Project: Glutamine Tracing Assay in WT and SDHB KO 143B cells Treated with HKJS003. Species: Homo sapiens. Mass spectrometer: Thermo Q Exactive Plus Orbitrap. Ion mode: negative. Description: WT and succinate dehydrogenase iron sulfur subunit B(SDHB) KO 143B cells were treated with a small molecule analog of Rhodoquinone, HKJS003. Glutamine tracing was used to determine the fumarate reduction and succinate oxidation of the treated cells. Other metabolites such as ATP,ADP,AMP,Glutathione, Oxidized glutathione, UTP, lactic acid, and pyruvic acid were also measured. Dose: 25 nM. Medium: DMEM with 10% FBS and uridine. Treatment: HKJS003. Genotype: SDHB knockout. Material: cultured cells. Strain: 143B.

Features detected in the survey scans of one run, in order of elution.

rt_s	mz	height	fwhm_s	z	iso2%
8	146.965	3.6e5	6	-	-
11	121.028	2.7e5	15	-	-
11	106.985	6.1e4	41	-	-
12	115.039	3.2e5	13	-	-
15	94.003	7.7e4	7	-	-
17	158.046	8.3e4	7	-	-
17	104.024	5.4e4	6	-	-
17	228.089	5.1e4	3	-	-
17	162.030	4.7e4	7	-	-
18	133.059	5.6e4	18	-	-
20	214.073	5.8e4	13	-	-
20	86.995	5.6e4	57	-	-
20	200.094	5.2e4	7	-	-
28	130.086	2.8e5	6	-	-
28	87.002	5.0e4	66	-	-
30	115.039	3.0e5	9	-	-
30	136.051	2.4e5	6	-	-
30	89.013	6.8e4	6	-	-
30	156.056	6.4e4	7	-	-
30	200.094	6.4e4	9	-	-
30	203.093	6.2e4	7	-	-
30	228.089	5.8e4	4	-	-
30	237.089	4.8e4	4	-	-
31	76.003	1.3e5	6	-	-
31	149.046	1.1e5	7	-	-
31	184.062	6.9e4	7	-	-
31	132.019	4.8e4	12	-	-
33	94.003	1.1e5	6	-	-
33	138.030	7.2e4	12	-	-
33	166.061	6.4e4	22	-	-
33	76.987	5.8e4	6	-	-
33	115.014	4.8e4	4	-	-
37	136.050	1.5e5	4	-	-
37	212.094	5.0e4	10	-	-
40	255.246	5.1e4	50	-	-
42	84.008	2.5e5	20	-	-
45	76.969	3.5e5	10	-	-
50	121.028	2.7e5	34	-	-
53	76.003	9.7e4	7	-	-
55	136.051	2.5e5	6	-	-
55	94.003	6.8e4	10	-	-
59	76.969	3.4e5	6	-	-
64	136.051	1.9e5	7	-	-
64	117.018	6.1e4	23	-	-
64	159.030	5.1e4	7	-	-
64	158.035	4.7e4	15	-	-
65	115.075	3.8e5	16	1	-
69	76.987	5.9e4	12	-	-
70	239.105	5.7e4	6	-	-
70	255.100	4.8e4	6	-	-
71	133.051	3.5e5	16	-	-
71	159.067	3.3e5	10	-	-
71	163.062	3.2e5	15	-	-
71	136.051	3.1e5	4	-	-
71	186.078	2.8e5	15	-	-
71	122.035	2.7e5	10	-	-
71	124.051	2.6e5	16	-	-
71	147.067	2.4e5	16	-	-
71	175.062	2.3e5	13	-	-
71	162.066	2.2e5	19	-	-
71	146.071	2.0e5	10	-	-
71	144.056	2.0e5	18	-	-
71	198.078	1.9e5	10	-	-
71	93.008	1.9e5	10	-	-
71	172.062	1.8e5	7	-	-
71	189.078	1.7e5	9	-	-
71	213.089	1.7e5	7	-	-
71	173.046	1.6e5	10	-	-
71	173.082	1.5e5	22	-	-
71	146.035	1.4e5	18	-	-
71	119.024	1.4e5	7	-	-
71	161.046	1.4e5	9	-	-
71	76.003	1.4e5	12	-	-
71	116.024	1.4e5	7	-	-
71	108.019	1.4e5	34	-	-
71	202.073	1.3e5	10	-	-
71	210.078	1.2e5	15	-	-
71	225.089	1.2e5	4	-	-
71	216.089	1.1e5	7	-	-
71	150.030	1.1e5	9	-	-
71	183.067	1.1e5	7	-	-
71	184.062	1.1e5	9	-	-
71	214.073	1.1e5	7	-	-
71	161.082	1.1e5	9	-	-
71	134.071	1.0e5	16	-	-
71	190.073	1.0e5	9	-	-
71	158.046	1.0e5	9	-	-
71	164.046	1.0e5	10	-	-
71	89.013	9.9e4	6	-	-
71	135.055	9.6e4	15	-	-
71	119.060	9.0e4	15	-	-
71	191.057	8.6e4	9	-	-
71	156.056	8.4e4	7	-	-
71	164.082	8.4e4	15	-	-
71	196.062	8.0e4	15	-	-
71	174.078	7.9e4	9	-	-
71	200.094	7.9e4	16	-	-
71	212.094	7.8e4	18	-	-
71	138.030	7.6e4	18	-	-
71	135.067	7.5e4	28	-	-
71	174.067	7.5e4	10	-	-
71	166.061	7.5e4	15	-	-
71	158.071	7.0e4	15	-	-
71	110.043	6.8e4	19	-	-
71	203.093	6.6e4	28	-	-
71	191.093	6.6e4	15	-	-
71	211.073	6.2e4	4	-	-
71	140.046	6.2e4	15	-	-
71	224.094	6.1e4	6	-	-
71	237.089	6.1e4	7	1	-
71	228.089	6.0e4	5	-	-
71	162.078	5.9e4	18	-	-
71	84.027	5.8e4	18	-	-
71	147.030	5.8e4	7	-	-
71	178.061	5.8e4	9	-	-
71	148.062	5.7e4	6	-	-
71	230.105	5.7e4	4	-	-
71	176.082	5.7e4	15	-	-
71	188.057	5.6e4	18	-	-
71	199.073	5.3e4	9	-	-
71	243.100	5.3e4	4	-	-
71	158.035	5.2e4	6	-	-
71	160.062	5.1e4	19	-	-
71	204.089	5.1e4	9	-	-
71	241.084	4.7e4	5	-	-
72	201.078	8.6e4	9	-	-
72	151.050	8.1e4	10	-	-
72	162.030	6.1e4	16	-	-
72	176.046	5.3e4	18	-	-
72	153.030	5.1e4	28	-	-
72	135.019	5.0e4	15	-	-
72	169.051	4.6e4	7	-	-
73	255.247	4.9e4	37	-	-
75	136.051	2.5e5	12	-	-
75	94.003	1.1e5	10	-	-
75	100.998	5.6e4	9	-	-
81	76.969	3.7e5	73	-	-
84	158.046	6.1e4	15	-	-
84	214.073	5.1e4	26	-	-
84	89.013	4.7e4	7	-	-
87	129.091	3.8e5	12	-	-
88	136.051	1.8e5	7	-	-
88	76.003	8.1e4	6	-	-
90	75.007	3.8e5	7	-	-
96	136.050	1.9e5	6	-	-
96	243.899	1.6e5	69	-	-
96	107.037	4.9e4	6	-	-
99	129.091	3.7e5	4	-	-
99	136.050	1.4e5	6	-	-
100	209.949	7.6e4	66	-	-
100	135.067	5.7e4	26	-	-
103	244.897	6.9e4	63	-	-
105	245.895	8.0e4	60	-	-
106	228.932	6.2e4	76	-	-
108	76.987	5.5e4	6	-	-
109	158.071	6.2e4	15	-	-
109	107.037	5.7e4	19	-	-
109	178.061	5.2e4	20	-	-
109	179.057	5.1e4	16	-	-
109	153.030	4.7e4	13	-	-
109	188.093	4.7e4	6	-	-
112	793.504	9.7e4	7	-	-
112	865.505	8.0e4	7	1	-
112	273.128	6.9e4	9	2	-
112	795.517	4.7e4	6	-	-
113	819.520	3.5e5	9	1	29
113	747.520	3.1e5	10	-	-
113	745.504	1.5e5	9	-	-
113	719.488	8.6e4	7	-	-
113	771.520	8.2e4	9	-	-
114	465.305	1.5e5	7	1	-
114	489.279	7.6e4	10	1	-
115	707.525	7.7e4	7	-	-
115	393.769	7.4e4	7	2	-
115	392.761	6.8e4	9	2	-
115	379.753	6.3e4	6	2	-
116	883.536	2.9e5	9	1	-
116	861.551	2.5e5	9	1	-
116	309.174	2.5e5	7	1	-
116	746.513	2.3e5	12	-	-
116	788.549	2.3e5	9	1	-
116	760.516	2.3e5	9	1	34
116	786.531	1.8e5	9	1	-
116	835.535	1.3e5	9	1	-
116	834.529	1.2e5	7	-	-
116	421.227	9.5e4	10	-	-
116	833.520	8.3e4	7	-	-
116	365.343	7.9e4	8	-	-
116	857.520	7.4e4	7	-	-
116	721.504	7.1e4	10	-	-
116	337.206	6.2e4	7	-	-
116	859.535	6.1e4	7	-	-
116	732.484	5.5e4	6	-	-
116	772.525	5.2e4	12	-	-
116	758.499	4.9e4	6	-	-
117	397.227	8.4e4	8	-	-
117	325.168	6.0e4	6	-	-
117	279.164	5.4e4	8	-	-
118	722.515	2.9e5	12	1	-
118	764.525	2.6e5	9	1	-
118	748.527	2.4e5	13	1	-
118	766.541	1.9e5	6	-	-
118	742.541	1.7e5	16	-	-
118	750.545	1.3e5	10	1	-
118	353.201	1.3e5	9	1	21
118	720.497	8.2e4	9	-	-
118	315.137	8.1e4	7	-	-
118	738.509	7.0e4	9	-	-
118	388.253	1.2e5	9	1	-
118	309.280	1.1e5	8	1	-
118	250.145	5.6e4	12	-	-
119	267.233	2.7e5	10	-	-
119	509.289	1.3e5	9	-	-
119	892.572	1.3e5	12	1	-
119	866.557	1.1e5	14	1	-
119	714.509	9.5e4	12	-	-
119	894.588	9.3e4	13	-	-
119	716.525	9.0e4	22	-	-
119	255.088	8.5e4	9	2	-
119	740.525	6.4e4	9	-	-
119	307.265	5.9e4	10	-	-
119	896.601	5.0e4	12	-	-
119	283.111	1.4e5	8	-	-
119	328.232	6.2e4	9	-	-
119	297.047	5.6e4	12	-	-
119	688.493	5.3e4	16	1	-
121	279.233	3.4e5	10	1	-
121	868.572	2.5e5	14	1	-
121	870.588	1.6e5	16	-	-
121	271.228	1.1e5	14	-	-
121	743.545	1.0e5	12	1	-
121	832.572	9.8e4	14	1	-
121	251.096	9.1e4	10	-	-
121	303.233	5.4e4	25	-	-
121	483.274	5.0e4	12	-	-
121	257.240	2.2e5	17	1	11
121	699.498	1.7e5	19	-	-
121	269.131	1.3e5	7	1	-
121	223.028	9.2e4	16	-	-
121	536.505	7.6e4	12	1	-
121	255.247	6.6e4	39	-	-
121	255.244	6.5e4	15	-	-
121	251.202	5.7e4	9	-	-
122	239.202	2.8e5	10	1	-
122	790.524	1.4e5	12	1	-
122	249.154	1.2e5	8	-	-
122	297.244	1.2e5	16	-	-
122	249.078	1.2e5	7	2	-
122	854.593	8.6e4	17	1	-
122	239.060	8.5e4	16	-	-
122	816.541	8.5e4	10	-	-
122	852.577	8.0e4	13	-	-
122	299.259	7.2e4	12	-	-
122	840.541	6.6e4	13	-	-
122	268.236	5.8e4	9	-	-
122	295.070	5.3e4	6	-	-
122	758.571	4.7e4	10	-	-
122	343.322	1.8e5	7	1	-
122	252.074	1.5e5	6	-	-
122	239.238	1.2e5	9	1	-
122	270.252	7.3e4	13	-	-
124	844.572	3.3e5	16	1	-
124	778.561	3.1e5	20	1	-
124	248.582	2.9e5	11	-	-
124	241.072	2.8e5	9	-	-
124	804.578	2.5e5	25	1	-
124	277.145	2.4e5	7	1	-
124	489.302	2.2e5	28	1	-
124	842.557	1.8e5	14	1	-
124	828.577	1.5e5	16	1	-
124	806.556	1.0e5	19	1	-
124	697.482	1.0e5	14	1	-
124	341.306	1.0e5	9	1	-
124	700.500	9.2e4	25	-	-
124	767.531	7.5e4	6	-	-
124	473.306	7.3e4	19	1	-
124	657.487	6.0e4	22	1	-
124	162.078	5.7e4	12	-	-
124	826.560	5.4e4	9	-	-
124	91.176	5.4e4	25	-	-
124	419.258	5.0e4	30	-	-
124	115.050	4.8e4	6	-	-
124	673.482	2.9e5	23	-	-
124	671.467	2.8e5	13	1	-
124	315.291	2.2e5	11	1	4
124	233.155	1.1e5	11	1	-
124	631.472	6.6e4	16	-	-
124	643.435	5.0e4	13	1	-
124	283.147	4.7e4	7	-	-
125	353.049	3.3e5	9	1	-
125	645.451	2.3e5	14	1	20
125	830.593	1.5e5	22	1	-
125	776.548	1.4e5	19	1	-
125	802.562	8.7e4	17	1	-
125	872.601	6.1e4	17	-	-
125	871.590	5.8e4	20	-	-
125	796.556	5.8e4	20	-	-
125	174.066	5.2e4	6	-	-
125	725.512	5.0e4	12	-	-
125	140.046	4.7e4	6	-	-
125	244.138	1.4e5	7	1	-
125	234.064	1.0e5	9	-	-
125	659.503	6.8e4	27	1	-
126	766.527	1.4e5	12	-	-
126	674.485	1.2e5	22	-	-
126	849.604	7.8e4	33	-	-
126	197.154	7.7e4	13	-	-
126	241.574	7.2e4	12	-	-
126	174.078	5.9e4	6	-	-
126	354.072	5.2e4	10	-	-
126	856.608	5.0e4	14	-	-
127	269.140	3.0e5	7	1	-
128	134.894	1.6e5	47	-	-
128	146.054	8.5e4	7	-	-
128	166.061	7.6e4	32	-	-
128	211.134	6.9e4	22	-	-
128	120.019	6.8e4	35	-	-
128	207.139	6.6e4	16	-	-
128	211.073	6.3e4	7	-	-
128	113.023	5.1e4	10	-	-
128	614.456	5.5e4	16	1	-
129	806.592	3.4e5	30	1	16
129	616.472	2.2e5	16	-	-
129	365.118	1.3e5	6	1	-
129	524.300	1.3e5	9	1	-
129	761.547	1.1e5	13	-	-
129	824.585	6.8e4	22	-	-
130	253.145	1.1e5	9	1	-
130	464.315	9.7e4	9	1	-
130	685.518	5.2e4	28	-	-
131	522.284	1.7e5	8	1	11
131	236.078	1.7e5	7	-	-
131	832.608	1.1e5	33	1	-
131	188.111	1.1e5	9	-	-
131	735.531	7.6e4	12	-	-
131	140.071	5.0e4	13	-	-
131	743.544	4.8e4	12	-	-
131	599.321	2.1e5	10	1	13
131	597.305	2.0e5	9	1	-
132	136.051	3.3e5	29	-	-
132	122.035	2.8e5	23	-	-
132	110.035	2.0e5	14	-	-
132	138.066	1.6e5	22	-	-
132	161.046	1.1e5	23	-	-
132	675.488	6.1e4	23	1	-
132	169.123	5.9e4	48	-	-
132	178.061	5.8e4	12	-	-
132	780.573	5.5e4	28	-	-
132	220.101	5.0e4	10	-	-
132	617.475	9.4e4	20	-	-
132	270.117	6.7e4	7	-	-
134	172.062	2.0e5	6	-	-
134	177.077	1.7e5	30	-	-
134	133.040	1.5e5	14	-	-
134	183.067	9.9e4	13	-	-
134	270.026	6.4e4	7	-	-
134	117.019	6.1e4	17	-	-
134	242.105	5.4e4	4	-	-
134	255.100	5.1e4	4	-	-
134	108.044	5.1e4	16	-	-
134	257.117	4.7e4	4	-	-
134	478.294	1.3e5	10	1	-
134	436.284	1.1e5	7	1	-
134	568.363	1.1e5	10	-	-
134	437.268	9.0e4	12	1	-
134	566.347	6.1e4	10	1	-
134	500.279	5.1e4	9	1	-
135	74.006	3.7e5	6	-	-
135	117.033	3.4e5	9	-	-
135	584.358	3.0e5	10	1	11
135	171.059	2.3e5	9	-	-
135	193.048	1.8e5	7	-	-
135	165.040	1.4e5	28	-	-
135	480.310	1.4e5	10	1	8
135	158.060	1.4e5	9	-	-
135	355.074	1.3e5	7	1	-
135	155.107	1.1e5	19	-	-
135	452.279	6.8e4	10	1	-
135	834.623	5.9e4	28	-	-
135	153.091	5.8e4	39	-	-
135	435.252	1.8e5	9	1	-
135	433.017	1.3e5	6	1	-
137	114.037	2.1e5	10	-	-
137	417.074	1.2e5	9	-	-
137	540.332	9.1e4	9	1	-
137	315.175	6.3e4	6	-	-
137	227.107	5.2e4	17	-	-
137	277.018	1.9e5	7	1	-
137	570.378	1.5e5	7	1	-
137	583.346	1.3e5	9	-	-
138	409.236	1.9e5	11	1	15
138	418.069	1.6e5	9	1	-
138	144.110	7.6e4	23	-	-
138	494.326	7.1e4	11	1	-
138	173.118	7.0e4	36	-	-
138	78.958	6.4e4	29	-	-
139	187.006	3.2e5	9	-	-
139	351.033	1.0e5	7	1	-
139	554.311	9.0e4	8	-	-
139	395.257	7.7e4	10	1	-
